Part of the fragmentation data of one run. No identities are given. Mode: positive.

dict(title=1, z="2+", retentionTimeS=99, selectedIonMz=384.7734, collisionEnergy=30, masses=[566.078, 334.730, 284.686, 233.673, 189.117, 184.134, 125.139, 119.077, 85.065], heights=[55, 97, 100, 46, 48, 69, 45, 49, 54])

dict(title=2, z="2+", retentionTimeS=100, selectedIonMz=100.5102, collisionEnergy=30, masses=[114.396, 90.527, 88.023, 88.004, 79.018, 77.697, 73.539, 70.013, 67.511, 60.044, 59.061, 58.505, 56.965, 55.055, 46.306], heights=[19, 20, 29, 16, 100, 17, 17, 23, 20, 18, 71, 15, 18, 24, 16])

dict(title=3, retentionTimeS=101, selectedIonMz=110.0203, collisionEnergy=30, masses=[110.020, 107.020, 99.014, 98.015, 97.010, 96.010, 90.008, 88.004, 87.004, 86.007, 78.999, 77.999, 77.001, 68.994, 59.049, 42.034], heights=[8, 3, 2, 4, 3, 1, 2, 17, 100, 4, 1, 49, 2, 2, 1, 19])

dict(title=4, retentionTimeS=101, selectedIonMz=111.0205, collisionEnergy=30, masses=[107.020, 100.012, 99.014, 98.008, 97.010, 96.010, 89.002, 88.004, 87.004, 78.999, 77.999, 68.994, 42.034], heights=[1, 2, 2, 3, 12, 4, 10, 39, 100, 3, 34, 1, 21])

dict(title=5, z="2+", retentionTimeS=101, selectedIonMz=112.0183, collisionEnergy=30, masses=[140.976, 138.980, 135.971, 133.975, 118.968, 117.960, 116.973, 116.963, 115.964, 112.018, 109.515, 108.518, 101.509, 101.011, 100.510, 100.012, 99.513, 99.006, 98.508, 98.007, 97.511, 97.010, 91.505, 90.507, 90.001, 89.503, 89.002, 88.503, 88.004, 87.506, 79.997, 79.498, 78.999, 71.941, 70.958, 70.942], heights=[2, 7, 5, 10, 1, 6, 3, 1, 12, 2, 2, 3, 2, 2, 26, 6, 36, 1, 2, 17, 2, 35, 3, 6, 5, 5, 60, 28, 100, 2, 4, 6, 7, 1, 1, 6])

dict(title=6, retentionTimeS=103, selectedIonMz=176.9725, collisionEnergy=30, masses=[176.973, 114.972, 102.460, 91.868, 67.171, 57.578, 49.681], heights=[27, 100, 15, 14, 16, 15, 16])

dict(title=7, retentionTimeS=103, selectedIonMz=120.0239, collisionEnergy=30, masses=[120.024, 92.049, 73.085], heights=[100, 25, 30])

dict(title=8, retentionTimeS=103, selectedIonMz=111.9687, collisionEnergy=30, masses=[111.969, 108.020, 106.016, 101.012, 100.013, 99.006, 98.008, 97.010, 90.001, 89.002, 88.953, 88.004, 79.997, 78.999, 70.942, 42.034], heights=[1, 1, 1, 1, 4, 1, 16, 31, 3, 50, 1, 100, 3, 6, 4, 19])

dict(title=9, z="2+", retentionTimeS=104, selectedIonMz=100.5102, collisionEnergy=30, masses=[156.808, 150.372, 144.912, 96.522, 88.949, 88.023, 87.930, 87.817, 79.018, 72.400, 70.013, 59.804, 59.061, 56.965, 55.628, 55.054, 48.291, 46.592], heights=[15, 13, 15, 16, 15, 42, 14, 13, 84, 15, 23, 13, 100, 14, 13, 18, 14, 15])

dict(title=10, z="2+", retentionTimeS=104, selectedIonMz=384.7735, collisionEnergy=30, masses=[335.229, 334.729, 284.685, 266.894, 180.950, 150.974, 150.245], heights=[53, 100, 53, 33, 35, 35, 39])

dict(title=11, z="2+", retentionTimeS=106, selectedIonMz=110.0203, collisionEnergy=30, masses=[154.991, 133.975, 131.975, 118.528, 115.964, 113.964, 111.969, 110.020, 107.020, 99.512, 99.014, 98.512, 98.015, 97.010, 96.010, 90.507, 90.008, 89.507, 88.004, 87.506, 87.004, 86.506, 86.007, 78.999, 78.500, 77.999, 77.001, 68.994, 66.491, 59.049], heights=[4, 2, 17, 3, 1, 25, 1, 9, 3, 9, 2, 27, 4, 3, 2, 2, 2, 28, 15, 6, 100, 1, 3, 1, 2, 50, 2, 2, 1, 1])

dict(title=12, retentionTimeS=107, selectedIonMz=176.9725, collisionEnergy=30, masses=[176.973, 130.950, 114.972, 46.617], heights=[26, 21, 100, 16])

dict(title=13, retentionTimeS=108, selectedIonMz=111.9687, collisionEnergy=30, masses=[111.969, 108.020, 106.015, 100.012, 98.008, 97.010, 91.006, 90.001, 89.002, 88.953, 88.005, 79.997, 78.999, 71.941, 70.942, 43.037, 42.034], heights=[2, 1, 1, 4, 16, 30, 1, 3, 49, 2, 100, 4, 8, 1, 5, 1, 24])

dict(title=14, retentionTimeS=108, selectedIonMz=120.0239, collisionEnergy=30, masses=[120.024, 110.038, 97.008, 92.050, 84.993, 60.951, 52.998], heights=[100, 23, 28, 26, 22, 23, 23])

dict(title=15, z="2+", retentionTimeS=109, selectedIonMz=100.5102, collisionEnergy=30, masses=[168.310, 166.866, 88.024, 79.018, 70.013, 67.839, 59.061, 59.057], heights=[17, 16, 44, 100, 47, 15, 83, 16])

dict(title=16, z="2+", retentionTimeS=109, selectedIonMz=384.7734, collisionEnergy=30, masses=[335.230, 334.729, 324.356, 239.277, 189.806, 155.215, 150.887, 144.984, 134.430], heights=[100, 90, 51, 50, 52, 44, 48, 45, 52])

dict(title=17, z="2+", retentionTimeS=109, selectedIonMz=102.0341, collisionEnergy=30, masses=[99.531, 99.034, 90.526, 88.525, 88.023, 85.029, 81.521, 79.520, 79.018, 76.515, 70.013, 67.510, 61.008, 60.045, 59.061, 58.505, 56.965, 49.500], heights=[2, 2, 8, 2, 29, 3, 3, 3, 100, 5, 30, 17, 2, 3, 2, 9, 24, 2])

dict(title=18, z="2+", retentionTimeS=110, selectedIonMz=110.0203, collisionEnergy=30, masses=[154.991, 133.975, 131.975, 118.528, 115.965, 113.964, 110.020, 107.020, 99.512, 99.014, 98.512, 98.015, 97.010, 96.010, 90.507, 90.008, 89.507, 88.509, 88.004, 87.505, 87.004, 86.506, 86.007, 78.999, 78.500, 77.999, 77.001, 68.994, 66.491, 59.049], heights=[4, 1, 17, 3, 2, 24, 9, 3, 8, 2, 27, 4, 2, 2, 2, 2, 27, 1, 14, 5, 100, 1, 3, 1, 2, 48, 2, 2, 1, 1])

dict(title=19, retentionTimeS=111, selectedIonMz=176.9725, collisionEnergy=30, masses=[176.974, 150.263, 123.607, 114.972, 87.593, 68.196], heights=[25, 19, 18, 100, 20, 17])

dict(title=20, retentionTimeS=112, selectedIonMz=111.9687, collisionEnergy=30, masses=[111.969, 108.020, 100.012, 98.008, 97.010, 90.001, 89.002, 88.953, 88.005, 79.997, 78.999, 70.942, 42.034], heights=[3, 1, 3, 16, 31, 4, 49, 2, 100, 3, 8, 5, 22])

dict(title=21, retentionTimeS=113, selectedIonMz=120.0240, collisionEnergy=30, masses=[120.081, 120.045, 120.024, 119.090], heights=[15, 27, 59, 100])

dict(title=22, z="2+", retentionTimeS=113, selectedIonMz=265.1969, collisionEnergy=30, masses=[513.588, 346.224, 345.660, 202.868, 146.119, 123.117, 102.092, 97.434], heights=[25, 48, 25, 29, 51, 77, 100, 23])

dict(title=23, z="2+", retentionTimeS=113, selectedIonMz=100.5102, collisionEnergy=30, masses=[88.024, 88.005, 79.497, 79.018, 70.013, 69.409, 67.510, 59.060, 59.050, 55.054, 52.185, 51.458, 50.330, 47.452], heights=[28, 16, 13, 100, 23, 14, 23, 72, 14, 15, 13, 10, 14, 13])

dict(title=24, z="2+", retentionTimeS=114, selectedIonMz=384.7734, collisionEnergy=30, masses=[335.230, 334.729, 300.747, 234.179, 184.134, 182.887, 139.020, 138.011], heights=[69, 100, 42, 41, 49, 37, 37, 41])

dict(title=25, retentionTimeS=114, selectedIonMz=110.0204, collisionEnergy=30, masses=[97.010, 96.010, 88.005, 87.004, 86.007, 77.999, 68.994, 42.034], heights=[4, 4, 14, 100, 4, 35, 1, 18])

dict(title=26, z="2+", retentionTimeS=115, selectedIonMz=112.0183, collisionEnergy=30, masses=[140.976, 138.981, 135.971, 133.975, 118.968, 117.960, 116.973, 115.965, 112.019, 108.518, 108.020, 101.509, 101.012, 100.510, 100.012, 99.513, 99.007, 98.509, 98.007, 97.511, 97.010, 91.505, 90.507, 90.001, 89.503, 89.002, 88.953, 88.503, 88.005, 87.506, 79.997, 79.498, 78.999, 71.940, 70.942, 67.492], heights=[3, 5, 5, 7, 2, 5, 2, 11, 2, 2, 2, 2, 2, 19, 5, 34, 2, 2, 14, 1, 28, 3, 5, 3, 4, 55, 1, 18, 100, 1, 3, 5, 5, 1, 5, 1])

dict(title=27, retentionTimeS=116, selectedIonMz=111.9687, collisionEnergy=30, masses=[111.969, 106.015, 101.011, 100.012, 98.008, 97.010, 90.001, 89.002, 88.953, 88.005, 87.004, 79.997, 78.999, 70.942, 42.034], heights=[2, 1, 2, 3, 16, 30, 4, 47, 2, 100, 1, 2, 5, 5, 19])

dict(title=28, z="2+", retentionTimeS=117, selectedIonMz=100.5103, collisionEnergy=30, masses=[172.293, 122.192, 113.948, 88.024, 88.004, 79.018, 59.061, 57.043, 56.965, 55.054, 49.716], heights=[18, 20, 17, 32, 27, 100, 90, 16, 20, 23, 15])

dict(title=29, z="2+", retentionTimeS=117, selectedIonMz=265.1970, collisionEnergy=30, masses=[346.223, 302.198, 300.929, 265.198, 242.999, 199.469, 147.122, 146.118, 137.825, 123.117, 102.092, 81.070, 73.014, 62.060], heights=[73, 18, 15, 27, 19, 13, 16, 67, 13, 60, 100, 18, 12, 19])

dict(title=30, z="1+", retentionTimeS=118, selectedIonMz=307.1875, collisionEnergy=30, masses=[283.863, 126.178, 93.972, 88.411], heights=[100, 83, 94, 92])

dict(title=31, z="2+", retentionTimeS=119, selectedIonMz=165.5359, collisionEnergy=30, masses=[301.469, 246.186, 189.810, 178.921, 154.028, 145.023, 142.980, 142.967, 141.980, 120.081, 116.848, 115.964, 114.457, 103.701, 99.452, 89.815, 69.034], heights=[19, 19, 20, 18, 100, 41, 33, 88, 23, 28, 20, 41, 20, 16, 20, 19, 20])

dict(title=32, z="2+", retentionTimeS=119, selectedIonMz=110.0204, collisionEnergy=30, masses=[131.975, 115.964, 113.964, 110.020, 107.020, 99.512, 99.014, 98.512, 97.010, 96.010, 89.507, 88.004, 87.505, 87.004, 86.007, 78.999, 78.501, 77.999, 77.001, 68.993, 66.491], heights=[10, 1, 21, 1, 1, 5, 1, 14, 3, 4, 10, 12, 5, 100, 3, 1, 2, 38, 1, 2, 1])

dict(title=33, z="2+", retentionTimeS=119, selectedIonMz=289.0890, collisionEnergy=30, masses=[234.991, 72.643], heights=[100, 49])

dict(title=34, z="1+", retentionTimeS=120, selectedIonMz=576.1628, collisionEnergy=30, masses=[457.272, 289.036, 275.994, 234.991, 207.783, 182.036, 83.107], heights=[41, 100, 73, 54, 40, 38, 40])

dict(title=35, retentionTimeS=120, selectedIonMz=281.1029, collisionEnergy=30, masses=[240.065, 150.026, 149.025, 128.827, 85.029, 73.065, 66.023], heights=[31, 51, 36, 27, 100, 58, 29])

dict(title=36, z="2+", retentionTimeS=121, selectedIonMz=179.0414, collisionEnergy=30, masses=[301.190, 284.885, 263.262, 196.007, 174.986, 162.092, 156.977, 155.975, 155.048, 152.070, 151.076, 150.997, 145.991, 141.499, 137.965, 137.083, 133.102, 132.959, 127.980, 119.050, 114.973, 109.970, 108.045, 105.034, 91.055, 88.022, 85.029, 73.065, 59.428, 58.065, 55.237, 55.183, 55.055], heights=[5, 5, 5, 5, 12, 7, 10, 100, 6, 9, 5, 7, 23, 6, 17, 6, 6, 9, 34, 12, 6, 9, 7, 27, 5, 18, 9, 23, 6, 7, 4, 5, 10])

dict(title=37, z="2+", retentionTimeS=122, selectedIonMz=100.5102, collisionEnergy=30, masses=[169.827, 150.932, 120.024, 98.008, 97.010, 95.377, 90.526, 89.002, 88.023, 88.004, 83.086, 83.061, 83.049, 83.013, 81.521, 79.018, 72.081, 72.045, 70.013, 67.510, 60.045, 59.061, 58.505, 58.029, 57.070, 56.965, 56.050, 55.054, 55.018], heights=[3, 3, 4, 6, 8, 4, 21, 13, 31, 15, 8, 4, 11, 10, 8, 90, 8, 8, 16, 10, 10, 100, 5, 5, 4, 21, 8, 19, 13])

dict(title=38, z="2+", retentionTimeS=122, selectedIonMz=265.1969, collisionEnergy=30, masses=[346.223, 302.197, 246.131, 242.999, 184.001, 146.119, 123.118, 102.092, 72.348, 62.061], heights=[58, 30, 20, 27, 19, 46, 68, 100, 19, 23])

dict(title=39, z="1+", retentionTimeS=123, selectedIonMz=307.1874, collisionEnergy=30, masses=[293.424, 292.840, 87.738, 78.621, 66.191, 60.141, 55.674], heights=[98, 100, 85, 79, 82, 97, 86])

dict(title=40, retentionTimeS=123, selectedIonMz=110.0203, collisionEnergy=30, masses=[110.021, 107.020, 97.010, 96.010, 88.004, 87.004, 86.007, 77.999, 77.001, 68.994, 42.034], heights=[1, 1, 3, 4, 12, 100, 3, 32, 1, 1, 16])

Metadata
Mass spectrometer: Thermo Orbitrap Exploris 120
Study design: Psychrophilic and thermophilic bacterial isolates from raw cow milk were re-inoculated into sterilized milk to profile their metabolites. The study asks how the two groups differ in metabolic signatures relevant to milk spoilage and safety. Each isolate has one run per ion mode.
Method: positive ion mode
Material: sterilized milk culture
Strain: isolate BR2
Group: thermophile
Treatment: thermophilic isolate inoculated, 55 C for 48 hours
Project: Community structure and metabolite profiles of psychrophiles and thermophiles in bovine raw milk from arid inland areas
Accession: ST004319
